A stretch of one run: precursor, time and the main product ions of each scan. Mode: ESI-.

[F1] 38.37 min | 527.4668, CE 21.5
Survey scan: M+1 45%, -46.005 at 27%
BEGIN PEAKS
• mz 527.466 intensity 100
• mz 435.420 intensity 4
• mz 112.984 intensity 4
• mz 93.016 intensity 2
• mz 91.020 intensity 1
• mz 376.662 intensity 1
• mz 72.938 intensity 1
END PEAKS

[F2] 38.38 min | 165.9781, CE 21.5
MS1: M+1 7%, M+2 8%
BEGIN PEAKS
• mz 165.978 intensity 100
• mz 134.006 intensity 1
• mz 57.974 intensity 1
END PEAKS

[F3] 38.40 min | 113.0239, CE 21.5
BEGIN PEAKS
• mz 68.994 intensity 100
END PEAKS

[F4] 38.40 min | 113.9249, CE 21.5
BEGIN PEAKS
• mz 113.925 intensity 100
• mz 68.994 intensity 88
• mz 69.998 intensity 78
• mz 97.930 intensity 12
END PEAKS

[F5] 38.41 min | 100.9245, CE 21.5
BEGIN PEAKS
• mz 100.932 intensity 100
• mz 100.925 intensity 54
• mz 99.924 intensity 38
• mz 100.966 intensity 2
• mz 100.959 intensity 1
END PEAKS

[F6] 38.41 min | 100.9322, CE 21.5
BEGIN PEAKS
• mz 100.932 intensity 100
• mz 70.919 intensity 1
• mz 70.923 intensity 1
END PEAKS

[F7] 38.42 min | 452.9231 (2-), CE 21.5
BEGIN PEAKS
• mz 248.960 intensity 100
• mz 112.984 intensity 76
• mz 180.972 intensity 48
• mz 70.131 intensity 29
• mz 316.949 intensity 18
END PEAKS

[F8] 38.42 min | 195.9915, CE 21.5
BEGIN PEAKS
• mz 195.991 intensity 100
• mz 114.018 intensity 50
• mz 80.964 intensity 25
• mz 167.996 intensity 10
• mz 112.984 intensity 9
• mz 92.928 intensity 2
END PEAKS

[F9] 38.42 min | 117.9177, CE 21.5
BEGIN PEAKS
• mz 99.924 intensity 100
• mz 117.918 intensity 36
• mz 100.924 intensity 21
• mz 101.923 intensity 4
END PEAKS

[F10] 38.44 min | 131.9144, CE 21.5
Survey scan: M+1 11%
BEGIN PEAKS
• mz 115.919 intensity 100
• mz 99.924 intensity 10
• mz 100.932 intensity 7
END PEAKS

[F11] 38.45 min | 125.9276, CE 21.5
BEGIN PEAKS
• mz 125.928 intensity 100
• mz 86.112 intensity 2
• mz 83.899 intensity 2
END PEAKS

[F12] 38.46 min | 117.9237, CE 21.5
BEGIN PEAKS
• mz 117.927 intensity 100
• mz 99.924 intensity 37
• mz 100.924 intensity 9
• mz 101.923 intensity 2
END PEAKS

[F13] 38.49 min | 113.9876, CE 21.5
BEGIN PEAKS
• mz 97.930 intensity 100
• mz 68.994 intensity 70
• mz 69.998 intensity 64
• mz 113.988 intensity 8
• mz 59.049 intensity 4
END PEAKS

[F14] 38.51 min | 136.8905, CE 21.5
BEGIN PEAKS
• mz 136.891 intensity 100
• mz 93.033 intensity 12
• mz 95.972 intensity 1
END PEAKS

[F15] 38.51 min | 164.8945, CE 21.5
BEGIN PEAKS
• mz 164.895 intensity 100
• mz 96.959 intensity 15
• mz 121.028 intensity 6
• mz 57.974 intensity 1
• mz 119.924 intensity 1
• mz 93.936 intensity 1
• mz 151.009 intensity 1
• mz 103.867 intensity 1
END PEAKS

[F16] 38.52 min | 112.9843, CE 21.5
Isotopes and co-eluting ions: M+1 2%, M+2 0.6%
BEGIN PEAKS
• mz 68.994 intensity 100
• mz 112.984 intensity 8
END PEAKS

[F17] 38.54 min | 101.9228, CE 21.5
BEGIN PEAKS
• mz 101.923 intensity 100
• mz 99.924 intensity 95
END PEAKS

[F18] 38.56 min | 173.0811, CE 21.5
BEGIN PEAKS
• mz 173.081 intensity 100
• mz 111.080 intensity 47
• mz 145.035 intensity 16
• mz 99.924 intensity 11
• mz 156.894 intensity 8
• mz 155.886 intensity 7
• mz 116.927 intensity 7
• mz 59.012 intensity 7
• mz 125.927 intensity 7
• mz 131.081 intensity 5
• mz 129.091 intensity 5
• mz 115.920 intensity 5
• mz 57.033 intensity 4
• mz 154.945 intensity 4
END PEAKS

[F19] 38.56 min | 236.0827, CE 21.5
BEGIN PEAKS
• mz 176.024 intensity 100
• mz 178.040 intensity 91
• mz 204.940 intensity 65
• mz 203.941 intensity 63
• mz 103.919 intensity 40
• mz 236.083 intensity 29
• mz 91.930 intensity 28
• mz 174.009 intensity 21
• mz 162.893 intensity 18
• mz 145.930 intensity 15
• mz 190.928 intensity 15
• mz 160.885 intensity 13
• mz 146.937 intensity 12
• mz 161.894 intensity 11
END PEAKS

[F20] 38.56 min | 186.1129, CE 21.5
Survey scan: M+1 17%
BEGIN PEAKS
• mz 186.113 intensity 100
• mz 158.892 intensity 95
• mz 142.897 intensity 62
• mz 125.096 intensity 56
• mz 99.924 intensity 6
END PEAKS

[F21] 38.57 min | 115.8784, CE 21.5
BEGIN PEAKS
• mz 99.924 intensity 100
END PEAKS

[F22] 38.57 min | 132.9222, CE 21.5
BEGIN PEAKS
• mz 115.919 intensity 100
• mz 132.922 intensity 19
• mz 100.932 intensity 11
• mz 116.919 intensity 5
END PEAKS

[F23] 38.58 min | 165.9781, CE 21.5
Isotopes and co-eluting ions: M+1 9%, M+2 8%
BEGIN PEAKS
• mz 165.978 intensity 100
• mz 134.006 intensity 1
• mz 57.974 intensity 1
END PEAKS

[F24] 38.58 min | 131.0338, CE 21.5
BEGIN PEAKS
• mz 113.925 intensity 100
• mz 99.924 intensity 36
• mz 87.044 intensity 22
• mz 131.034 intensity 9
• mz 98.938 intensity 7
• mz 85.065 intensity 6
END PEAKS

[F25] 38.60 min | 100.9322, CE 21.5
BEGIN PEAKS
• mz 100.932 intensity 100
• mz 100.925 intensity 26
• mz 99.924 intensity 22
• mz 100.963 intensity 1
• mz 100.898 intensity 1
END PEAKS

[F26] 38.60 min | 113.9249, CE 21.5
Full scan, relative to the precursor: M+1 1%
BEGIN PEAKS
• mz 113.925 intensity 100
• mz 97.930 intensity 12
• mz 68.994 intensity 11
• mz 69.998 intensity 9
END PEAKS

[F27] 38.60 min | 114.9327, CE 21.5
BEGIN PEAKS
• mz 114.933 intensity 100
• mz 99.924 intensity 59
• mz 97.930 intensity 11
• mz 68.994 intensity 3
END PEAKS

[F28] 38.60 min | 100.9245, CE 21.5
BEGIN PEAKS
• mz 100.932 intensity 100
• mz 100.925 intensity 31
• mz 99.924 intensity 28
• mz 100.897 intensity 1
• mz 100.964 intensity 1
END PEAKS

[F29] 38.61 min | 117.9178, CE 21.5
BEGIN PEAKS
• mz 99.924 intensity 100
• mz 117.918 intensity 63
• mz 100.924 intensity 27
• mz 101.923 intensity 9
END PEAKS

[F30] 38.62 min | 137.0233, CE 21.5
BEGIN PEAKS
• mz 93.033 intensity 100
• mz 137.023 intensity 89
• mz 108.021 intensity 12
END PEAKS

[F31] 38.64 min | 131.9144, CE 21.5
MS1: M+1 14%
BEGIN PEAKS
• mz 115.919 intensity 100
• mz 99.924 intensity 8
• mz 100.932 intensity 6
END PEAKS

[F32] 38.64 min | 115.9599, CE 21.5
BEGIN PEAKS
• mz 99.924 intensity 100
• mz 70.558 intensity 13
END PEAKS

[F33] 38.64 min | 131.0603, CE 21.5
BEGIN PEAKS
• mz 113.925 intensity 100
• mz 131.060 intensity 93
• mz 99.924 intensity 37
• mz 87.044 intensity 17
• mz 98.938 intensity 7
• mz 99.931 intensity 5
• mz 85.064 intensity 4
END PEAKS

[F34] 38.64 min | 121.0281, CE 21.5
BEGIN PEAKS
• mz 121.028 intensity 100
• mz 94.028 intensity 8
• mz 87.885 intensity 4
END PEAKS

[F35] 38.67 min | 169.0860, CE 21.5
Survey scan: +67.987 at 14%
BEGIN PEAKS
• mz 125.096 intensity 100
• mz 169.086 intensity 52
• mz 125.059 intensity 17
• mz 97.064 intensity 10
END PEAKS

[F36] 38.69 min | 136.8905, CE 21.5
BEGIN PEAKS
• mz 136.891 intensity 100
• mz 93.033 intensity 13
• mz 59.964 intensity 1
END PEAKS

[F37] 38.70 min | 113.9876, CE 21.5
BEGIN PEAKS
• mz 97.930 intensity 100
• mz 68.994 intensity 69
• mz 69.998 intensity 60
• mz 113.988 intensity 9
END PEAKS

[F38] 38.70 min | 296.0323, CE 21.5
BEGIN PEAKS
• mz 296.032 intensity 100
• mz 129.011 intensity 3
END PEAKS

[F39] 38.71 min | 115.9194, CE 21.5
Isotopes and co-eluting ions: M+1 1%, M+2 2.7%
BEGIN PEAKS
• mz 115.919 intensity 100
• mz 99.924 intensity 12
END PEAKS

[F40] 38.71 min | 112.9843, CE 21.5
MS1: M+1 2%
BEGIN PEAKS
• mz 68.994 intensity 100
• mz 112.984 intensity 8
END PEAKS

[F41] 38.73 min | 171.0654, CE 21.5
BEGIN PEAKS
• mz 127.075 intensity 100
• mz 171.065 intensity 42
END PEAKS

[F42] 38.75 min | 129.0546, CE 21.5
BEGIN PEAKS
• mz 99.924 intensity 100
• mz 84.984 intensity 73
• mz 85.028 intensity 50
• mz 84.937 intensity 37
• mz 129.055 intensity 34
• mz 101.023 intensity 32
• mz 93.110 intensity 21
• mz 126.935 intensity 17
END PEAKS

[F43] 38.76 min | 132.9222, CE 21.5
BEGIN PEAKS
• mz 115.919 intensity 100
• mz 132.922 intensity 18
• mz 100.932 intensity 9
• mz 116.920 intensity 5
END PEAKS

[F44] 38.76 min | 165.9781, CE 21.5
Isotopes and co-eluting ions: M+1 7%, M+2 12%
BEGIN PEAKS
• mz 165.978 intensity 100
• mz 134.006 intensity 1
• mz 57.975 intensity 1
END PEAKS

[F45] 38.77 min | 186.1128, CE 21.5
BEGIN PEAKS
• mz 186.113 intensity 100
• mz 158.892 intensity 62
• mz 125.096 intensity 52
• mz 142.897 intensity 43
• mz 99.924 intensity 5
• mz 169.087 intensity 3
• mz 142.123 intensity 3
END PEAKS

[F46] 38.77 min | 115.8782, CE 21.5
BEGIN PEAKS
• mz 99.924 intensity 100
• mz 115.882 intensity 5
END PEAKS

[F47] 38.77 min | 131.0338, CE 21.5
BEGIN PEAKS
• mz 113.925 intensity 100
• mz 99.924 intensity 29
• mz 87.044 intensity 23
• mz 131.034 intensity 8
• mz 98.938 intensity 7
• mz 85.064 intensity 5
END PEAKS

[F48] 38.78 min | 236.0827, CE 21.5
BEGIN PEAKS
• mz 178.040 intensity 100
• mz 176.024 intensity 71
• mz 103.919 intensity 41
• mz 204.940 intensity 31
• mz 145.930 intensity 25
• mz 91.930 intensity 25
• mz 236.084 intensity 23
• mz 203.941 intensity 20
• mz 174.009 intensity 16
• mz 87.924 intensity 16
• mz 203.899 intensity 13
• mz 162.893 intensity 12
• mz 86.875 intensity 11
• mz 93.858 intensity 11
END PEAKS

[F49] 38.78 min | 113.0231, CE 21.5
BEGIN PEAKS
• mz 68.994 intensity 100
END PEAKS

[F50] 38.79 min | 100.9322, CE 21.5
BEGIN PEAKS
• mz 100.932 intensity 100
• mz 100.925 intensity 27
• mz 99.924 intensity 27
• mz 100.898 intensity 1
END PEAKS

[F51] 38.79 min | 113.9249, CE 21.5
BEGIN PEAKS
• mz 113.925 intensity 100
• mz 97.930 intensity 12
• mz 69.998 intensity 8
• mz 68.994 intensity 8
• mz 88.970 intensity 1
END PEAKS

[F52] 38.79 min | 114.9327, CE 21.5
BEGIN PEAKS
• mz 114.933 intensity 100
• mz 99.924 intensity 79
• mz 97.930 intensity 11
• mz 68.994 intensity 4
END PEAKS

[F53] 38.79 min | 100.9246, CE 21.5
BEGIN PEAKS
• mz 100.925 intensity 100
• mz 70.918 intensity 4
END PEAKS

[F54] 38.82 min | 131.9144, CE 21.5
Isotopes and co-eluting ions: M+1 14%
BEGIN PEAKS
• mz 115.919 intensity 100
• mz 99.924 intensity 8
• mz 100.932 intensity 6
END PEAKS

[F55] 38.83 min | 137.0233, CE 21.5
BEGIN PEAKS
• mz 137.023 intensity 100
• mz 93.033 intensity 85
• mz 104.030 intensity 10
• mz 50.951 intensity 8
END PEAKS

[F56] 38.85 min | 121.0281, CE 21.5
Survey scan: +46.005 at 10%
BEGIN PEAKS
• mz 121.028 intensity 100
• mz 94.028 intensity 7
• mz 73.986 intensity 4
• mz 77.962 intensity 4
END PEAKS

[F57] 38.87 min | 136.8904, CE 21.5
BEGIN PEAKS
• mz 136.890 intensity 100
• mz 93.033 intensity 14
• mz 92.096 intensity 1
END PEAKS

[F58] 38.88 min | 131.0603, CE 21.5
BEGIN PEAKS
• mz 113.925 intensity 100
• mz 131.060 intensity 95
• mz 99.924 intensity 29
• mz 87.044 intensity 23
• mz 85.064 intensity 7
• mz 98.937 intensity 6
END PEAKS

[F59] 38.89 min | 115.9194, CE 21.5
BEGIN PEAKS
• mz 115.919 intensity 100
• mz 99.924 intensity 12
END PEAKS

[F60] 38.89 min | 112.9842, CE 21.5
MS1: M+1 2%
BEGIN PEAKS
• mz 68.994 intensity 100
• mz 112.984 intensity 9
END PEAKS

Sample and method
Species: Solanum lycopersicum
Instrument: Thermo Q Exactive Plus Orbitrap
This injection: strain: Moneymaker; treatment: control (no waterlogging); material: roots; extract: isopropanol/chloroform/methanol lipid extraction; method: C30 reversed phase, negative mode
Study: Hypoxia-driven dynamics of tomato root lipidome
